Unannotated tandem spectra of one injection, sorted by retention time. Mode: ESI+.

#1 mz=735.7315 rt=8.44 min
735.731 999
88.114 330
630.616 235
648.628 91
264.268 30
612.610 15

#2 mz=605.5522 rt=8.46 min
236.237 999
264.269 626
237.241 614
265.272 523
587.598 418
605.549 406
254.246 156
279.119 138
250.253 107
255.251 99
251.257 95
283.280 95
253.269 93
575.596 83
282.285 80
587.572 69
224.236 62
369.386 54
271.199 49
268.268 46
603.673 44
335.183 42

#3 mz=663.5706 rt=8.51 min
663.565 999
369.350 728
607.389 194
645.636 185
551.323 124
295.227 123
495.258 120
576.419 77
562.393 73
277.217 66
645.545 54
477.447 48
259.240 46
278.284 36
370.355 31
367.327 31

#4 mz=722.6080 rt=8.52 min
369.351 999
722.602 681
687.564 112
319.229 69
301.215 45

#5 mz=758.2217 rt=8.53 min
758.219 999
281.051 171
503.107 144
429.087 100
341.018 83
415.036 59
355.070 56
221.084 40
147.066 22
207.033 17
326.966 17
295.104 12
184.072 10
266.998 9
741.192 8

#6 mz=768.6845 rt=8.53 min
768.681 999
88.113 192
282.282 159
389.300 111
627.531 106
579.530 103
184.073 82
514.350 40
751.589 39
341.306 37
751.516 19
310.307 18
750.544 16
308.303 15
686.587 15
653.553 15
750.508 12
369.342 11
766.228 8
750.676 8

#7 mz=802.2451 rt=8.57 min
802.243 999
184.072 489
220.172 53
659.627 46

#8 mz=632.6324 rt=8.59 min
632.631 999
614.618 186
266.283 125
284.293 25
263.253 20
268.302 17
264.260 16
606.604 15
262.255 11
366.378 8
349.356 8

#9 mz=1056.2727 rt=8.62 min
1056.274 999
371.100 148
445.120 127
355.069 125
429.089 73
341.022 45
519.140 37
281.055 32
503.109 26
297.084 15
658.614 14
266.993 13
415.051 8
978.471 6

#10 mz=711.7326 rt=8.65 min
711.725 999
88.113 220
620.620 217
648.628 190
624.626 138
666.644 75
343.243 73
369.353 53
74.098 42
619.631 36
613.550 36
638.623 29
666.622 29
264.265 28
343.229 19
207.211 17
709.471 15
636.641 15
618.612 14
638.650 11
355.376 11
75.102 10

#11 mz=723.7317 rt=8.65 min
723.732 999
88.114 431
618.616 275
370.355 169
369.352 123
636.627 92
264.268 45
688.577 20

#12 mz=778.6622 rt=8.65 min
778.659 999
743.618 464
473.330 187
221.047 87
761.627 61
725.603 41
461.293 40
143.155 26
237.042 25
760.752 25
100.113 23
760.634 21
731.590 19

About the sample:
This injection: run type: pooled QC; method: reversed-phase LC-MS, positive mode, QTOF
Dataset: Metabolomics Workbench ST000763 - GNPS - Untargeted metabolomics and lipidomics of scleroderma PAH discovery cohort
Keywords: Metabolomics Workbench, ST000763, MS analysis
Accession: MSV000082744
